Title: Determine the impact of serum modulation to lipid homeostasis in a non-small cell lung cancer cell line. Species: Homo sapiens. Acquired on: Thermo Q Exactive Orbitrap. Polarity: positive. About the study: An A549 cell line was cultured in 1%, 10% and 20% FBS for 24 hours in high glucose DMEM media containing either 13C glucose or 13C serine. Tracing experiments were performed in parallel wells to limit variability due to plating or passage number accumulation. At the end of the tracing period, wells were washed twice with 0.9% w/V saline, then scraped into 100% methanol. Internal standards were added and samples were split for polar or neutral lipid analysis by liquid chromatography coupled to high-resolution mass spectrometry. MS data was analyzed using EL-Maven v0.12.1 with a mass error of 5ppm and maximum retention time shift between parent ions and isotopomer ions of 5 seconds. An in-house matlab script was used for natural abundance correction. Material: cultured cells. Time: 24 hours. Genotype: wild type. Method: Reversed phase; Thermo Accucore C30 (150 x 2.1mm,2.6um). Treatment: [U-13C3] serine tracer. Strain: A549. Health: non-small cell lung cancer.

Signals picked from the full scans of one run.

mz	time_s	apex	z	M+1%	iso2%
630.618	1243	1.3e6	1	44	67
670.611	1243	9.9e5	1	48	70
1128.318	1244	1.9e7	1	108	-
814.706	1249	2.8e6	-	-	-
812.699	1249	2.2e6	1	46	-
836.687	1249	9.1e5	-	-	-
622.614	1249	8.9e5	1	45	-
834.680	1249	6.9e5	1	62	-
841.716	1252	1.7e6	1	53	42
870.696	1255	5.1e6	1	49	13
802.670	1255	1.3e6	1	42	-
844.680	1256	3.8e6	1	45	-
652.651	1256	1.2e6	1	40	9
896.711	1256	7.9e5	-	-	-
648.629	1257	1.4e6	1	44	-
989.784	1257	7.9e5	2	148	-
815.701	1258	2.9e7	1	57	65
1202.336	1258	1.8e7	1	117	-
837.682	1258	2.3e6	1	52	62
656.583	1263	7.0e5	1	39	10
1026.794	1267	7.1e5	2	157	-
556.531	1269	7.5e5	1	31	-
1276.356	1271	1.3e7	1	125	-
536.577	1273	1.7e6	1	35	6
812.698	1273	6.3e5	1	44	-
819.723	1274	2.1e6	1	38	-
565.604	1278	2.3e6	1	32	6
647.558	1278	1.1e6	1	40	8
684.613	1278	7.3e5	1	42	10
642.603	1279	3.0e6	1	42	9
607.566	1279	6.7e5	1	43	-
668.619	1280	8.2e5	1	39	-
583.566	1280	4.8e6	1	40	7
605.548	1280	3.3e6	1	36	5
600.593	1280	2.5e6	1	35	6
565.557	1280	1.4e6	1	35	7
313.273	1280	1.1e6	1	17	-
1350.374	1284	1.0e7	1	134	-
652.651	1288	9.4e6	1	39	7
650.645	1288	6.6e6	1	62	-
634.641	1288	3.5e6	1	34	6
674.633	1288	3.2e6	1	33	7
632.634	1288	2.4e6	1	57	-
672.627	1288	2.1e6	1	61	-
732.617	1292	8.6e5	1	43	9
699.596	1294	2.8e7	1	47	10
721.578	1294	5.4e6	1	45	7
744.653	1294	7.0e5	1	45	-
898.727	1300	2.0e6	1	51	14
654.667	1301	4.3e6	1	37	7
653.664	1301	8.4e5	-	-	-
676.649	1301	7.2e5	1	36	7
652.661	1301	6.8e5	-	-	-
872.712	1309	2.5e6	1	48	-
696.650	1311	7.3e5	1	45	10
584.561	1312	1.8e6	1	36	7
846.695	1313	7.6e5	1	49	-
712.645	1315	7.9e5	1	44	9
731.692	1330	8.5e6	1	47	10
736.647	1330	1.2e6	1	43	11
757.708	1331	1.7e7	1	51	12
762.663	1331	2.4e6	1	42	12
512.472	1331	8.6e5	1	33	-
866.723	1332	8.8e5	1	55	20
724.681	1347	7.1e5	1	46	11
994.786	1349	1.3e6	1	71	29
968.770	1351	1.7e6	1	65	25
766.692	1351	8.2e5	1	52	-
792.708	1352	8.3e5	1	53	12
740.676	1353	1.2e6	1	43	11
612.592	1353	1.0e6	1	30	7
698.666	1358	9.2e5	1	42	11
996.801	1364	7.4e5	1	68	-
970.785	1365	1.1e6	1	64	25
900.742	1365	1.7e6	1	54	-
785.739	1366	2.0e7	1	52	12
790.694	1366	2.9e6	1	47	-
540.503	1366	7.3e5	1	40	8
920.770	1368	5.2e6	1	56	18
894.755	1368	8.4e6	1	57	17
874.726	1368	9.9e5	-	-	-
899.709	1368	8.2e5	1	54	17
880.718	1369	8.4e6	1	63	17
885.672	1369	9.4e5	1	67	23
863.691	1369	6.7e5	1	61	22
868.739	1370	3.4e6	1	55	-
946.786	1373	9.5e5	1	60	-
996.801	1373	9.0e5	1	71	33
896.770	1384	1.7e6	-	-	-
870.755	1384	9.0e5	1	59	-
820.739	1388	6.5e6	1	54	-
825.694	1388	8.4e5	1	56	16
794.723	1389	6.4e6	1	53	11
998.816	1389	6.9e5	1	75	26
799.678	1389	8.8e5	1	48	-
768.707	1391	3.1e6	1	47	11
846.755	1391	2.7e6	1	56	15
922.786	1393	2.0e6	1	58	-
897.773	1394	9.7e5	-	-	-
752.712	1399	6.7e5	1	50	13
726.697	1400	1.0e6	1	45	11
948.801	1405	1.2e7	1	66	19
953.756	1405	1.2e6	1	59	21
927.740	1407	2.3e6	1	64	22
922.785	1408	2.4e7	1	65	21
834.754	1408	1.1e6	1	55	17
700.626	1408	1.0e6	1	44	11
943.714	1408	7.1e5	1	59	23
808.738	1409	9.2e5	1	50	-
813.770	1410	2.3e7	1	55	14
896.770	1410	1.1e7	1	61	20
818.725	1410	2.8e6	1	50	-
540.503	1410	7.1e5	1	42	-
901.724	1410	1.1e6	1	58	-
812.764	1410	6.3e5	-	-	-
872.770	1411	1.2e6	1	59	17
782.722	1411	8.7e5	1	52	14
924.802	1424	5.8e6	1	58	-
898.786	1425	3.0e6	1	60	-
872.770	1425	8.2e5	1	65	-
874.785	1427	1.1e7	1	60	18
879.740	1427	1.1e6	1	58	21
853.724	1428	3.2e6	1	54	17
848.769	1428	2.7e7	1	61	18
869.698	1428	6.5e5	1	63	23
549.487	1429	7.0e5	1	39	-
822.754	1430	2.7e7	1	54	15
827.709	1430	3.1e6	1	54	14
976.832	1430	2.1e6	1	68	27
1204.332	1431	8.9e5	-	-	-
950.816	1432	5.7e6	1	63	21
1203.333	1432	7.5e5	2	96	-
1204.831	1432	6.6e5	2	85	-
796.738	1433	1.2e7	1	51	13
900.801	1433	2.7e6	1	57	17
801.693	1433	1.3e6	1	54	16
924.801	1435	4.4e6	1	61	-
893.833	1444	1.0e7	1	60	15
888.801	1446	1.3e6	1	55	18
841.801	1449	2.3e7	1	57	15
862.786	1449	3.3e6	1	56	16
846.756	1449	2.8e6	1	49	-
919.849	1450	6.2e6	1	58	17
950.817	1451	7.8e6	1	61	-
955.771	1451	7.0e5	1	64	-
836.770	1451	2.4e6	1	55	16
926.815	1452	3.6e6	1	50	15
924.802	1453	7.1e6	1	57	-
810.754	1455	1.6e6	1	54	15
867.817	1456	1.6e7	1	59	16
872.772	1456	2.1e6	1	50	-
907.771	1467	1.8e6	1	64	20
902.816	1468	1.8e7	1	64	20
952.832	1468	2.4e6	1	65	-
900.800	1469	1.2e6	1	57	-
905.829	1469	7.8e5	1	28	-
926.816	1470	2.4e6	1	63	-
897.729	1470	1.3e6	1	58	17
603.534	1470	7.2e5	1	47	-
876.801	1471	6.1e7	1	63	20
881.755	1471	5.7e6	1	56	18
577.518	1472	2.0e6	1	40	6
850.785	1473	6.6e7	1	59	18
855.740	1473	6.2e6	1	51	15
908.805	1473	1.8e6	1	63	22
871.714	1473	1.3e6	1	57	17
928.831	1474	1.8e6	1	65	21
568.296	1477	7.4e7	1	29	-
978.847	1477	1.9e6	1	66	25
551.503	1477	1.2e6	1	42	-
554.176	1477	7.4e5	-	-	-
622.306	1477	7.4e5	-	-	-
824.770	1478	3.0e7	1	59	16
392.191	1478	5.4e6	-	-	-
829.725	1478	3.0e6	1	51	13
882.790	1478	2.3e6	1	57	18
845.700	1478	6.3e5	1	46	-
1389.879	1480	7.5e5	2	90	-
688.602	1481	6.4e5	1	50	14
1388.880	1482	6.7e5	2	110	-
838.786	1490	6.8e5	1	55	-
947.880	1492	1.9e6	1	63	18
890.818	1494	2.2e6	1	56	16
619.615	1494	6.3e5	1	40	10
719.573	1497	2.1e6	1	50	16
714.619	1497	1.4e7	1	55	13
369.351	1497	3.1e6	1	26	4
864.802	1497	2.3e6	1	56	15
954.848	1497	1.0e6	1	64	21
838.786	1501	1.1e6	1	57	14
808.775	1504	6.8e5	1	55	16
930.849	1511	4.6e6	1	55	17
904.833	1517	2.2e7	1	62	19
909.787	1517	2.2e6	1	60	17
878.817	1520	3.8e7	1	63	19
369.351	1520	1.4e6	1	26	-
883.772	1521	4.2e6	1	53	16
690.618	1521	4.0e6	1	48	11
899.745	1521	7.9e5	1	62	22
852.802	1525	2.2e7	1	59	16
857.757	1525	2.3e6	1	53	17
716.634	1525	1.3e6	1	53	14
910.822	1527	1.1e6	1	61	23
742.650	1535	1.7e6	1	52	14
862.823	1545	1.3e6	1	60	18
892.833	1545	1.1e6	1	60	17
647.647	1549	2.3e6	1	39	9
836.807	1549	2.7e6	1	54	14
640.603	1552	2.3e6	1	43	9
369.351	1556	2.3e6	1	30	5
810.791	1556	1.7e6	1	50	14
666.618	1556	3.8e6	1	48	9
958.880	1557	1.1e6	-	-	-
699.678	1559	5.5e6	1	48	10
704.633	1559	6.5e5	1	53	15
376.395	1559	1.7e6	1	27	4
959.883	1559	7.4e5	-	-	-
692.633	1560	6.3e5	1	50	-
932.865	1563	3.8e6	1	60	17
725.694	1564	3.0e6	1	46	11
906.849	1570	8.6e6	1	61	16
911.804	1570	8.5e5	1	61	17
880.833	1574	8.3e6	1	59	15
885.788	1574	8.1e5	1	57	18
770.681	1586	1.4e6	1	52	14
864.838	1602	1.1e6	1	56	18
376.395	1606	1.6e6	1	23	-
986.911	1606	1.1e6	1	72	23
675.677	1606	3.0e6	1	45	10
838.822	1608	1.4e6	1	61	18
1326.277	1608	8.1e5	1	100	48
668.634	1609	9.8e6	1	51	10
369.351	1609	4.9e6	1	29	4
1319.233	1609	1.6e6	1	107	47
673.588	1610	1.2e6	1	50	12
960.895	1611	2.4e6	1	60	23
934.880	1620	1.9e6	1	57	20
642.618	1624	2.6e6	1	40	9
1267.202	1624	7.0e5	1	99	43
908.865	1627	2.1e6	1	56	17
1014.942	1657	7.9e5	1	71	-
988.927	1659	2.3e6	1	65	22
962.911	1675	2.0e6	1	64	20
936.895	1682	1.5e6	1	67	-
339.345	1717	6.8e5	-	-	-
1016.957	1723	8.2e5	1	71	26
990.942	1728	2.4e6	1	63	-
964.927	1736	1.9e6	1	59	20
236.113	1751	7.1e5	-	-	-
297.082	1751	6.8e5	-	-	-
338.341	1752	3.1e6	-	-	-
371.101	1752	1.1e6	-	-	-
393.194	1759	9.9e5	-	-	-
320.170	1778	1.3e7	1	16	1
640.317	1778	5.2e6	-	-	-
570.301	1778	4.7e6	-	-	-
558.421	1778	6.6e5	-	-	-
1018.972	1780	7.0e5	1	72	28
641.321	1780	1.3e6	-	-	-
992.957	1789	6.7e5	1	68	25
379.238	1804	7.7e5	-	-	-
225.043	1823	6.4e5	-	-	-
223.063	1847	1.1e6	-	-	-
524.270	1847	8.9e5	-	-	-
514.286	1866	2.4e6	-	-	-
341.108	1866	1.1e6	-	-	-
500.379	1887	6.4e5	-	-	-
586.270	1940	8.3e5	-	-	-
239.106	2064	1.0e7	1	8	-
261.088	2066	2.5e6	-	-	-
283.070	2068	2.3e6	-	-	-
255.100	2073	1.4e6	-	-	-
365.105	2074	8.1e5	1	12	-
589.225	2088	1.8e6	-	-	-
573.251	2088	5.9e6	1	26	4
325.125	2088	4.1e6	-	-	-
397.146	2088	1.4e6	1	18	-
341.099	2088	6.7e5	-	-	-
226.951	2089	6.9e5	-	-	-
220.039	2146	1.2e6	-	-	-
